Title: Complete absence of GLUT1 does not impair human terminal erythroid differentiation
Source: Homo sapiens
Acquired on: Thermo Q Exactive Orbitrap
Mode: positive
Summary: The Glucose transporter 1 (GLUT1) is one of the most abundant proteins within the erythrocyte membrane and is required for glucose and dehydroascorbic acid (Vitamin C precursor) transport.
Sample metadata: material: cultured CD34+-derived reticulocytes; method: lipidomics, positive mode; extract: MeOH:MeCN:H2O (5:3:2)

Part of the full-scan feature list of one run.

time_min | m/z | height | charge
1.26 | 127.1231 | 2.5e4 | -
1.26 | 199.1805 | 1.9e4 | -
1.26 | 201.0972 | 1.7e4 | -
1.26 | 445.1198 | 1.5e4 | -
1.26 | 157.0045 | 1.4e4 | -
1.29 | 205.0860 | 1.8e5 | -
1.29 | 409.2926 | 1.8e5 | -
1.29 | 360.3106 | 9.7e4 | -
1.29 | 381.2400 | 8.5e4 | -
1.29 | 484.3843 | 7.6e4 | -
1.29 | 281.2474 | 6.7e4 | -
1.29 | 297.2423 | 6.7e4 | -
1.29 | 246.1372 | 5.5e4 | -
1.29 | 223.0967 | 5.5e4 | -
1.29 | 163.1481 | 5.3e4 | -
1.29 | 265.1434 | 5.2e4 | -
1.29 | 151.0965 | 4.4e4 | -
1.29 | 177.0434 | 4.1e4 | -
1.29 | 325.2737 | 3.9e4 | -
1.29 | 237.2213 | 3.0e4 | -
1.29 | 210.0842 | 3.0e4 | -
1.29 | 172.9756 | 3.0e4 | -
1.29 | 182.0317 | 2.3e4 | -
1.29 | 217.0257 | 2.1e4 | -
1.29 | 192.0073 | 1.8e4 | -
1.29 | 239.1641 | 1.7e4 | -
1.29 | 139.1118 | 1.4e4 | -
1.31 | 337.2736 | 1.1e5 | -
1.31 | 267.1718 | 1.1e5 | -
1.31 | 440.3582 | 1.0e5 | -
1.31 | 361.2736 | 9.7e4 | -
1.31 | 190.0120 | 4.0e4 | -
1.31 | 305.2472 | 2.1e4 | -
1.31 | 233.0341 | 1.7e4 | -
1.33 | 299.3057 | 1.7e5 | -
1.33 | 550.2775 | 6.5e4 | -
1.33 | 248.0651 | 5.5e4 | -
1.33 | 558.3793 | 4.5e4 | -
1.33 | 280.2635 | 4.0e4 | -
1.33 | 281.1735 | 3.9e4 | -
